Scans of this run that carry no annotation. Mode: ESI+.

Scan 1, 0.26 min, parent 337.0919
98.930 344, 101.906 424, 102.011 89, 116.943 310, 119.921 127, 129.063 131, 134.959 250, 158.052 89
175.084 100, 176.958 191, 178.953 211, 179.934 290, 184.991 133, 194.972 597, 196.967 383, 197.947 992
198.964 179, 200.989 259, 212.985 228, 215.960 999, 257.961 112, 337.092 105

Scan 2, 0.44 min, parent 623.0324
269.917 40, 289.925 58, 329.944 38, 331.941 77, 351.948 65, 353.942 47, 393.961 114, 413.967 122
415.964 86, 455.980 115, 457.977 49, 475.987 152, 477.983 321, 478.983 44, 540.003 722, 541.004 94
558.013 259, 559.020 41, 623.031 999

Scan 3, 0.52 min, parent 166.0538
79.003 40, 91.006 65, 93.023 88, 99.956 71, 100.959 23, 101.953 55, 103.009 759, 104.013 58
105.000 37, 107.973 148, 108.962 25, 109.967 24, 118.024 21, 120.040 999, 121.042 56

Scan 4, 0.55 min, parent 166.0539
79.006 61, 90.898 60, 91.006 130, 93.022 86, 94.962 126, 99.956 207, 100.957 151, 101.953 287
103.010 921, 103.971 60, 104.012 59, 107.006 60, 107.973 830, 108.966 288, 109.967 114, 110.962 80
115.964 78, 120.039 999, 121.045 93, 125.970 76, 134.881 139, 138.952 54

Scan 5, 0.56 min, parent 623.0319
331.939 65, 393.958 124, 413.968 110, 415.962 75, 455.979 104, 475.987 143, 477.984 248, 478.987 36
540.003 752, 541.006 78, 558.014 299, 623.032 999

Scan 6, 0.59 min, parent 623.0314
287.930 39, 331.941 62, 351.946 48, 353.942 46, 393.959 129, 413.965 85, 415.964 128, 455.978 155
457.976 45, 475.989 159, 477.983 269, 478.982 42, 540.002 832, 541.005 115, 558.013 240, 623.031 999

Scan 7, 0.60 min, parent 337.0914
98.929 60, 101.905 324, 116.944 49, 119.919 181, 137.933 123, 152.972 45, 155.947 87, 176.959 69
178.957 31, 179.933 340, 194.972 104, 196.969 44, 197.947 880, 198.958 40, 199.944 62, 200.934 45
200.992 32, 212.983 47, 215.960 999, 217.956 67, 257.958 46, 275.970 41

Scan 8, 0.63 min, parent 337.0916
98.929 80, 101.905 413, 119.919 196, 134.960 50, 137.934 130, 155.946 74, 176.960 85, 179.934 368
181.929 35, 182.922 32, 194.972 123, 196.968 70, 197.947 781, 198.950 50, 199.944 52, 200.935 36
200.991 46, 214.980 37, 215.960 999, 216.960 46, 217.955 67, 257.956 55

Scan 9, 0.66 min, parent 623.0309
287.927 44, 289.925 51, 331.939 71, 351.948 66, 353.941 45, 393.961 183, 395.957 35, 413.966 99
415.966 91, 455.980 121, 457.976 38, 475.989 150, 477.986 275, 478.982 42, 540.003 744, 541.006 87
558.015 263, 559.017 43, 623.032 999

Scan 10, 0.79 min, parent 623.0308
289.927 39, 290.908 36, 291.919 43, 331.939 76, 351.947 50, 373.949 39, 393.960 168, 413.968 117
415.963 106, 455.980 115, 475.989 156, 477.983 279, 540.003 762, 541.006 104, 558.016 289, 623.032 999

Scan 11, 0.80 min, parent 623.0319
289.925 52, 331.939 64, 351.947 62, 353.945 36, 393.961 133, 413.971 81, 415.961 125, 455.979 107
475.985 148, 477.984 250, 478.979 36, 540.004 764, 541.008 81, 558.014 269, 559.024 37, 623.033 999

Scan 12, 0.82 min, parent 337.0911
98.929 99, 101.905 345, 116.944 46, 119.919 172, 134.957 47, 137.934 92, 155.949 81, 176.959 37
179.933 412, 182.921 33, 194.972 96, 196.970 51, 197.946 761, 199.943 36, 200.933 29, 200.990 69
212.984 40, 215.959 999, 216.962 52, 217.955 45, 257.959 53, 275.969 37

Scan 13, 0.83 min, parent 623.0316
289.926 50, 290.909 40, 331.939 101, 351.950 49, 373.954 42, 393.962 157, 395.960 38, 413.969 108
415.963 97, 455.980 140, 457.978 49, 475.987 159, 477.983 287, 478.977 45, 540.001 819, 541.006 130
558.015 263, 623.031 999

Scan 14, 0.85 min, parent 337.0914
98.930 80, 101.905 444, 116.943 43, 119.919 225, 134.958 62, 137.934 124, 155.947 121, 178.955 35
179.934 407, 194.973 99, 196.969 60, 197.947 990, 198.960 49, 199.943 56, 200.934 60, 212.985 52
214.983 36, 215.959 999, 216.965 39, 217.958 57, 257.958 61, 275.971 59

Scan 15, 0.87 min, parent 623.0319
287.926 39, 289.927 41, 331.940 69, 351.947 41, 353.945 47, 393.964 127, 411.974 36, 413.967 80
415.966 106, 455.980 134, 457.977 69, 475.988 114, 477.983 288, 540.004 764, 541.005 106, 558.014 301
623.032 999

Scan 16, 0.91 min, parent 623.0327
289.925 57, 331.938 89, 351.947 56, 353.943 41, 393.961 145, 413.969 120, 415.962 88, 455.982 143
457.979 47, 475.986 139, 477.982 270, 540.003 749, 541.007 87, 558.013 273, 623.031 999

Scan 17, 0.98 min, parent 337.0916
98.931 98, 101.904 462, 116.944 66, 119.919 188, 134.958 35, 137.933 126, 155.948 127, 176.959 61
178.956 50, 179.934 411, 194.972 109, 196.970 57, 197.947 930, 198.954 38, 199.946 85, 200.994 37
212.982 56, 215.960 999, 216.964 60, 217.957 54, 257.958 42, 275.969 46

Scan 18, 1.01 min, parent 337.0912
98.929 79, 101.905 366, 116.945 42, 119.919 175, 134.958 28, 137.934 98, 155.948 103, 176.960 36
178.958 28, 179.933 307, 182.922 30, 194.973 102, 196.969 64, 197.946 753, 198.961 53, 199.944 42
212.986 34, 215.960 999, 216.960 31, 217.957 47, 257.958 65, 275.971 44

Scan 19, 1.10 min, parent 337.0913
98.929 78, 101.905 360, 116.944 58, 119.919 163, 134.957 36, 137.933 82, 155.947 67, 176.957 35
178.958 34, 179.933 410, 194.972 99, 196.970 60, 197.946 872, 198.953 44, 199.942 39, 200.934 37
212.987 60, 215.959 999, 216.964 43, 217.956 62, 257.957 45, 275.971 40

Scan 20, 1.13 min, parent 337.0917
98.929 45, 101.905 411, 116.945 45, 119.919 166, 137.934 120, 155.947 98, 176.958 48, 179.933 377
182.924 29, 194.970 91, 196.968 73, 197.947 873, 198.954 43, 199.947 61, 200.933 34, 212.984 42
214.985 30, 215.960 999, 216.962 51, 217.958 42, 257.956 54, 275.966 33

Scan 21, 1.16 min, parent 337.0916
98.930 118, 101.905 389, 116.945 64, 119.920 191, 137.935 167, 155.947 74, 176.960 52, 179.934 370
180.948 35, 194.971 113, 196.968 47, 197.947 906, 198.964 67, 199.944 44, 200.937 44, 200.990 72
212.986 70, 214.984 38, 215.960 999, 217.956 69, 257.959 65, 275.971 44

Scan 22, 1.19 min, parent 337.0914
98.929 67, 101.905 364, 116.944 55, 119.919 192, 137.934 104, 155.949 74, 176.957 52, 178.955 35
179.933 378, 194.971 75, 196.971 57, 197.947 820, 198.959 44, 199.943 39, 200.934 38, 200.990 33
212.984 58, 215.959 999, 216.965 52, 217.957 55, 233.973 32, 257.962 39

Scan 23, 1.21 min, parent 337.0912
98.929 87, 101.905 476, 116.944 75, 119.918 200, 134.958 56, 137.933 164, 155.947 129, 176.957 62
178.956 42, 179.933 471, 194.972 107, 196.970 40, 197.947 878, 198.958 55, 199.946 71, 200.934 45
200.991 65, 212.985 47, 215.959 999, 216.965 51, 217.955 57, 275.970 42

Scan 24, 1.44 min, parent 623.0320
289.925 45, 331.940 71, 351.947 61, 353.943 50, 393.961 130, 413.970 98, 415.964 89, 455.980 150
457.975 44, 475.989 150, 477.983 263, 540.003 712, 541.005 66, 558.013 267, 623.032 999

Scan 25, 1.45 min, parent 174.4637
76.947 32, 85.955 129, 94.962 418, 97.949 21, 103.970 139, 106.956 97, 108.951 25, 115.964 999
116.961 68, 117.959 72, 124.971 678, 125.969 49, 136.966 29, 145.971 185, 146.969 23

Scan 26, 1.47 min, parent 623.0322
289.924 41, 331.941 92, 351.946 50, 353.943 48, 393.958 152, 395.956 37, 413.967 92, 415.965 101
455.980 127, 457.977 49, 475.987 179, 477.982 272, 540.004 773, 541.005 69, 558.012 312, 623.031 999

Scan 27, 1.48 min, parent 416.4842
102.009 48, 179.933 266, 181.934 46, 194.969 66, 197.947 585, 198.958 81, 199.941 100, 214.996 76
215.960 999, 216.962 62, 217.956 47, 233.043 51, 257.955 328, 258.954 94, 275.969 503, 277.966 76
296.960 55, 298.905 51, 337.092 444, 338.098 52, 355.179 78

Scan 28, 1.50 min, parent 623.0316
289.923 37, 331.941 52, 351.950 62, 393.960 127, 413.966 116, 415.962 105, 455.982 113, 457.974 43
475.989 183, 477.983 302, 540.003 824, 541.005 80, 558.017 260, 623.032 999

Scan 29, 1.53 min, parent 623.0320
331.938 76, 351.949 44, 393.960 150, 413.968 64, 415.964 85, 455.980 140, 457.974 46, 475.987 152
477.984 284, 540.003 805, 541.006 102, 558.015 242, 623.032 999

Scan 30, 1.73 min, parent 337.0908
98.929 109, 101.905 339, 116.944 61, 119.919 151, 137.934 107, 155.947 112, 176.959 54, 178.954 33
179.933 390, 181.932 38, 194.973 61, 196.968 54, 197.946 847, 198.956 37, 199.945 44, 200.935 43
200.989 48, 212.985 49, 215.959 999, 217.956 38, 257.958 58, 275.968 36

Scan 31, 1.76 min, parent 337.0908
98.929 90, 101.905 408, 116.944 43, 119.919 181, 134.958 46, 137.933 121, 152.971 30, 155.947 103
176.959 52, 179.933 438, 194.971 122, 196.969 40, 197.946 938, 198.960 39, 200.935 37, 212.985 47
215.960 999, 216.967 50, 217.957 44, 257.958 55, 275.970 36, 337.091 35

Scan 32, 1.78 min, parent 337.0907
98.930 72, 101.905 367, 116.945 65, 119.920 183, 134.958 40, 137.933 140, 155.946 99, 176.959 70
178.952 34, 179.933 390, 181.930 30, 194.972 74, 196.971 44, 197.947 951, 198.957 50, 199.944 56
200.988 45, 214.981 32, 215.959 999, 216.963 56, 217.957 64, 257.956 54

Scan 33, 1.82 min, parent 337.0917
98.929 60, 101.905 400, 119.919 150, 134.960 53, 137.933 115, 155.947 116, 176.958 61, 179.934 402
194.973 106, 196.969 60, 197.946 943, 198.950 57, 199.945 39, 200.934 53, 200.989 35, 212.985 46
215.960 999, 216.962 33, 217.960 36, 257.956 38, 275.970 51, 337.090 32

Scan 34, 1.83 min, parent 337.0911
98.930 97, 101.905 433, 116.945 62, 119.919 200, 137.935 119, 155.947 93, 176.959 40, 178.954 41
179.933 378, 182.920 33, 194.972 95, 196.967 63, 197.947 953, 198.960 45, 199.943 71, 200.936 46
200.990 61, 212.983 47, 214.983 42, 215.960 999, 217.956 65, 257.958 54

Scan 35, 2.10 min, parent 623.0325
287.932 42, 291.920 36, 331.939 62, 351.946 49, 393.960 146, 413.968 85, 415.964 74, 455.981 137
457.972 40, 475.987 150, 476.988 37, 477.984 292, 540.003 735, 541.004 78, 558.013 283, 623.032 999

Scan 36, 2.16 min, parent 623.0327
289.925 48, 331.937 89, 351.948 41, 393.962 110, 413.968 104, 415.966 92, 455.981 119, 457.975 53
475.986 153, 477.983 301, 540.002 758, 541.006 98, 558.014 267, 559.016 39, 623.032 999

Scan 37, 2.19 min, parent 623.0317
331.940 48, 351.946 45, 353.945 48, 393.960 131, 413.968 86, 415.964 96, 455.978 125, 457.981 40
475.988 136, 477.984 260, 540.003 708, 541.006 112, 558.013 227, 623.032 999

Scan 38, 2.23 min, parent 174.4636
76.947 29, 85.955 146, 94.962 403, 97.949 24, 103.970 160, 106.957 95, 108.951 35, 115.964 999
116.961 71, 117.959 58, 124.971 764, 125.969 63, 145.971 219, 146.969 22

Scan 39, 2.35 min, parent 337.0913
98.930 66, 101.905 314, 116.944 44, 119.920 156, 137.933 101, 155.947 123, 176.959 59, 179.933 420
194.971 84, 196.968 42, 197.947 897, 198.950 59, 199.943 47, 200.934 51, 200.991 44, 212.984 53
214.982 30, 215.959 999, 216.959 47, 217.957 102, 257.956 54, 275.971 42

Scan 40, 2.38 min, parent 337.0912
98.930 54, 101.904 402, 116.945 59, 119.920 204, 137.933 141, 155.948 79, 176.958 60, 179.933 329
194.972 106, 196.971 59, 197.947 859, 198.957 41, 199.943 51, 200.934 42, 200.990 48, 212.985 49
214.980 40, 215.959 999, 216.962 52, 217.957 44, 257.956 71, 275.970 37

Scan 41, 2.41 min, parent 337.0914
98.928 69, 101.905 409, 116.944 52, 119.919 171, 134.959 23, 137.934 113, 155.947 99, 176.958 60
179.933 351, 181.931 28, 194.973 85, 196.969 51, 197.947 849, 198.956 42, 199.949 40, 200.934 50
200.989 40, 212.987 45, 215.959 999, 217.956 68, 257.957 54, 275.972 32

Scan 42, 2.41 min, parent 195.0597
72.027 89, 100.897 45, 107.009 41, 110.028 271, 118.044 142, 123.003 143, 131.023 46, 132.921 214
136.876 48, 137.887 52, 138.029 999, 139.033 54, 148.936 53, 150.917 62, 150.933 114, 152.912 127
155.899 84, 162.894 44, 168.930 69, 168.952 65, 170.926 181, 195.061 280

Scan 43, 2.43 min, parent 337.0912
98.930 83, 101.904 449, 116.944 93, 119.920 207, 134.959 39, 137.932 113, 155.946 108, 176.959 50
179.933 427, 182.920 29, 182.977 29, 194.971 91, 197.947 904, 198.961 39, 199.944 56, 200.991 55
212.988 38, 215.960 999, 216.967 34, 217.957 65, 257.958 57, 275.970 51

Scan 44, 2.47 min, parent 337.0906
98.929 88, 101.905 380, 116.944 54, 119.919 193, 137.934 147, 155.947 83, 176.958 50, 178.956 41
179.933 445, 182.922 44, 194.970 69, 196.968 45, 197.946 869, 198.957 45, 199.944 38, 200.990 38
212.983 54, 214.981 36, 215.960 999, 217.957 45, 257.956 42, 275.970 38

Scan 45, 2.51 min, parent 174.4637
76.947 30, 85.955 132, 94.962 423, 95.961 20, 97.949 20, 98.929 20, 103.970 157, 106.956 85
108.952 36, 115.964 999, 116.960 56, 117.958 71, 124.971 671, 125.969 66, 136.965 30, 145.971 199
146.970 24

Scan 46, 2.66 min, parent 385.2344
70.012 221, 86.050 83, 127.047 228, 136.938 235, 150.916 83, 152.911 184, 154.948 352, 155.047 343
170.923 290, 172.964 235, 188.939 466, 190.933 87, 190.981 85, 215.113 999, 216.116 101, 230.937 157
232.973 64, 248.948 208, 255.109 87, 263.058 86, 266.962 133, 272.142 205

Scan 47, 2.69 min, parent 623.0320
289.928 38, 331.942 54, 351.947 59, 353.943 37, 393.961 104, 413.970 81, 415.962 114, 455.979 122
475.989 140, 477.983 248, 478.980 42, 540.004 714, 541.008 109, 558.014 286, 559.016 37, 623.033 999

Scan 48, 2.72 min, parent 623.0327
289.927 46, 331.939 84, 351.949 82, 393.960 129, 413.968 92, 415.964 99, 455.978 124, 457.978 55
475.987 149, 477.986 317, 478.984 44, 540.004 890, 541.006 110, 558.014 288, 623.032 999

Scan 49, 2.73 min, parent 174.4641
76.947 27, 85.955 146, 94.962 439, 97.949 22, 103.970 154, 106.957 92, 108.951 29, 115.964 999
116.961 72, 117.958 52, 124.971 802, 125.969 69, 136.965 33, 145.971 202

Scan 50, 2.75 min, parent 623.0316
331.941 54, 351.948 40, 353.944 52, 393.962 98, 413.966 84, 415.964 98, 455.980 113, 457.980 43
475.988 147, 477.984 273, 540.004 745, 541.006 68, 558.015 243, 623.033 999

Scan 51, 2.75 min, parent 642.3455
70.012 115, 115.045 123, 118.042 56, 139.972 113, 198.096 180, 209.062 74, 226.095 820, 227.097 84
229.092 54, 241.060 93, 258.087 105, 283.125 49, 327.156 68, 355.148 360, 356.152 117, 357.164 151
373.161 49, 375.178 187, 455.209 269, 472.234 999, 473.236 139, 474.242 49

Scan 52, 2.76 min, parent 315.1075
98.929 692, 104.989 223, 116.945 354, 134.959 253, 149.025 745, 152.973 122, 160.976 58, 163.967 57
176.959 409, 178.932 115, 178.954 62, 178.989 147, 179.936 85, 190.938 60, 192.932 55, 194.971 999
196.970 59, 197.004 119, 197.946 107, 212.986 517, 214.998 93, 215.961 131

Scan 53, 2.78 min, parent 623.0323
289.926 59, 331.941 84, 351.949 53, 353.944 36, 373.951 39, 393.961 147, 413.969 104, 415.962 98
455.983 132, 457.973 51, 475.987 156, 477.983 281, 540.003 762, 541.007 86, 558.015 262, 623.033 999

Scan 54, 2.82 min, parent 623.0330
331.940 94, 333.936 42, 351.948 52, 393.962 120, 413.968 108, 415.966 99, 455.981 99, 457.978 46
475.988 136, 477.985 275, 540.003 773, 541.005 96, 558.015 282, 623.031 999

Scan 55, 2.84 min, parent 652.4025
70.011 22, 147.041 120, 169.103 113, 185.137 59, 197.102 122, 211.119 32, 213.133 86, 227.078 62
244.107 999, 245.111 133, 310.198 136, 311.202 25, 337.091 559, 338.097 100, 409.272 55, 440.245 153

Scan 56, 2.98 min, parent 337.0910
98.930 77, 101.904 352, 116.944 53, 119.920 184, 134.958 38, 137.934 137, 155.947 63, 178.953 28
179.934 375, 194.973 85, 196.967 47, 197.946 993, 198.955 28, 199.947 56, 200.935 49, 200.989 45
212.986 38, 215.959 999, 216.958 30, 217.958 47, 257.955 61, 275.972 55

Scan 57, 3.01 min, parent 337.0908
98.930 61, 101.905 426, 116.944 47, 119.920 200, 134.959 36, 137.933 171, 155.948 85, 178.955 35
179.934 459, 182.921 51, 194.971 114, 196.971 68, 197.947 958, 198.959 38, 199.944 59, 200.933 35
200.990 48, 212.985 41, 215.959 999, 217.956 117, 257.958 59, 337.091 40

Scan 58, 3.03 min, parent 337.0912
98.930 60, 101.904 353, 119.919 133, 137.934 123, 155.947 63, 176.959 31, 179.934 389, 182.919 33
194.971 85, 196.968 47, 197.947 849, 198.954 27, 199.944 60, 200.934 30, 200.990 64, 212.985 29
215.959 999, 216.962 27, 217.957 71, 257.956 43, 275.967 45, 337.091 29

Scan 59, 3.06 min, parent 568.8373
70.011 81, 129.063 80, 133.021 41, 198.098 22, 213.061 98, 226.094 106, 227.096 35, 230.090 999
231.094 108, 339.190 80, 356.208 22, 371.183 29, 468.239 236, 469.242 80, 553.333 40, 567.309 41

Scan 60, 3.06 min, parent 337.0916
98.930 62, 101.905 365, 116.945 30, 119.919 132, 134.957 25, 137.934 100, 155.948 75, 176.959 30
178.955 34, 179.933 310, 194.972 74, 196.968 39, 197.946 714, 198.956 27, 199.942 35, 214.982 26
215.960 999, 216.966 51, 217.957 55, 257.957 62, 275.971 56, 337.090 27

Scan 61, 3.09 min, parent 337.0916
98.930 67, 101.905 389, 116.943 45, 119.919 146, 137.933 116, 155.948 92, 176.958 53, 178.954 32
179.934 378, 181.928 35, 182.921 25, 194.971 71, 196.971 55, 197.946 726, 198.951 24, 199.944 44
200.991 39, 212.985 40, 215.959 999, 217.956 52, 257.961 63, 337.090 31

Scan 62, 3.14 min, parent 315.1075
98.930 578, 104.990 268, 116.945 306, 134.959 341, 149.024 598, 150.029 45, 152.971 183, 176.959 658
178.933 50, 178.968 45, 178.993 243, 179.931 72, 190.931 75, 192.930 64, 194.973 999, 195.973 48
196.982 83, 197.947 131, 212.984 510, 214.999 71, 215.961 134, 275.006 46

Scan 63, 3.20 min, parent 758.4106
172.963 66, 199.081 145, 215.115 95, 217.109 304, 227.076 117, 229.092 95, 245.108 148, 246.111 52
247.107 64, 268.149 185, 316.158 76, 337.097 62, 340.151 68, 344.169 999, 345.170 359, 365.129 52
387.233 76, 471.229 63, 491.247 111, 588.301 458, 589.299 151, 758.412 98

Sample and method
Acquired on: impact HD
Medium: diluted BHI
Extract: 50% methanol-water
Run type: medium control
Time: 48 h
Setting: anaerobic
Treatment: coffee extract
Study: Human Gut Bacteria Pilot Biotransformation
